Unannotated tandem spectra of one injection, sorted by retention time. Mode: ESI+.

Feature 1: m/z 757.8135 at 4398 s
281.191,13.7
463.718,6.8
477.702,8.4
503.360,7.5
519.719,7.4
547.832,8.3
561.733,11.7
575.841,5.8
589.819,8.3
603.978,6.5
631.957,8.4
645.795,9.0
659.925,7.2
674.031,8.6
687.986,10.9
701.864,8.9
739.949,100.0
740.807,7.3

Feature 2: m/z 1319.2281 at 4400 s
570.982,52.7
681.367,32.2
695.933,34.5
717.098,34.8
719.240,25.8
723.877,26.3
730.939,27.1
758.362,25.3
763.576,30.0
1079.400,56.2
1185.921,37.9
1233.475,50.2
1259.646,56.8
1263.490,32.6
1273.980,32.2
1289.938,35.6
1301.102,100.0
1301.968,50.3

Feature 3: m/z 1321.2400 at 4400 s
313.117,25.1
335.335,23.3
537.999,19.2
641.051,26.8
717.039,36.3
734.904,100.0
736.938,42.4
936.355,27.2
1067.655,20.8
1097.895,25.8
1105.451,18.4
1111.172,26.9
1122.733,18.9
1220.438,23.1
1263.352,30.1
1283.062,18.5
1302.621,53.2
1303.838,77.7

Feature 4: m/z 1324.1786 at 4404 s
111.012,6.3
243.922,6.6
343.034,6.9
361.654,6.2
707.255,6.9
736.633,8.4
737.636,13.6
738.631,9.3
764.666,100.0
993.308,6.4
1039.795,6.7
1159.988,7.7
1233.596,8.3
1262.579,7.5
1268.538,19.6
1297.239,14.1
1309.340,6.9
1322.244,7.0

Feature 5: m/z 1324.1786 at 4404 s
736.914,13.7
737.814,20.7
738.862,11.5
764.917,100.0
766.124,4.6
793.098,3.2
1295.529,4.8
1306.873,4.3
1307.703,6.1

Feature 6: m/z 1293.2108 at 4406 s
680.845,59.5
706.956,40.4
922.306,30.8
998.087,33.6
1012.398,59.1
1034.228,28.0
1040.515,49.8
1042.145,100.0
1063.383,32.6
1105.516,35.3
1223.129,48.3
1230.732,30.3
1233.380,26.8
1247.462,68.3
1254.616,61.6
1255.636,30.9
1274.593,51.7
1275.589,79.2

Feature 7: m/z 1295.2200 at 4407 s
333.277,27.7
685.869,22.7
709.001,34.1
713.722,35.8
734.963,53.0
1039.976,36.9
1042.067,22.6
1043.194,100.0
1133.749,25.4
1163.580,31.5
1193.574,23.5
1232.907,30.3
1235.548,37.5
1258.613,24.7
1259.687,44.4
1276.678,37.6
1277.561,94.4
1293.555,25.5

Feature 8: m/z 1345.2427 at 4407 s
326.313,27.5
445.973,43.4
561.783,42.2
607.697,33.7
707.876,25.3
753.979,28.3
759.838,42.9
786.039,28.8
858.084,30.0
878.723,26.5
992.903,25.5
1084.499,74.7
1248.280,27.3
1260.585,44.4
1288.662,30.8
1304.992,25.6
1309.992,39.7
1328.764,100.0

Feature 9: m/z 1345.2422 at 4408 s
541.715,29.5
680.065,47.5
681.078,72.1
682.128,61.5
756.152,27.4
784.074,61.8
787.057,68.4
953.216,39.2
1024.266,27.1
1139.504,35.4
1282.874,63.4
1286.345,33.4
1291.552,30.4
1301.265,28.1
1302.460,32.1
1326.883,28.1
1327.870,100.0
1328.826,30.7

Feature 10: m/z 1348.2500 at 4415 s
734.801,14.6
737.834,22.5
760.969,15.8
765.908,23.4
772.190,17.9
1042.610,19.0
1186.361,15.7
1211.624,12.9
1229.535,14.7
1274.535,16.5
1283.331,12.8
1288.611,30.1
1289.559,14.3
1290.577,13.3
1312.299,16.4
1313.325,13.7
1329.836,42.2
1330.760,100.0

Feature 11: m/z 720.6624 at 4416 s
126.986,9.9
184.073,100.0
220.128,11.0
369.352,23.7
550.750,13.2
591.774,12.5
698.097,11.8

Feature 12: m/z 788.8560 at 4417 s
97.101,3.1
123.116,3.2
184.073,100.0
185.076,5.1
284.294,8.1
788.856,60.9

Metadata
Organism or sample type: Homo sapiens
Acquired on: LTQ Orbitrap Velos
Material: primary human airway epithelial cells
Method: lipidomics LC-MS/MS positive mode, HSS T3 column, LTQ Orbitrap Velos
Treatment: icMERS-CoV infection
Time: 36 h
Study: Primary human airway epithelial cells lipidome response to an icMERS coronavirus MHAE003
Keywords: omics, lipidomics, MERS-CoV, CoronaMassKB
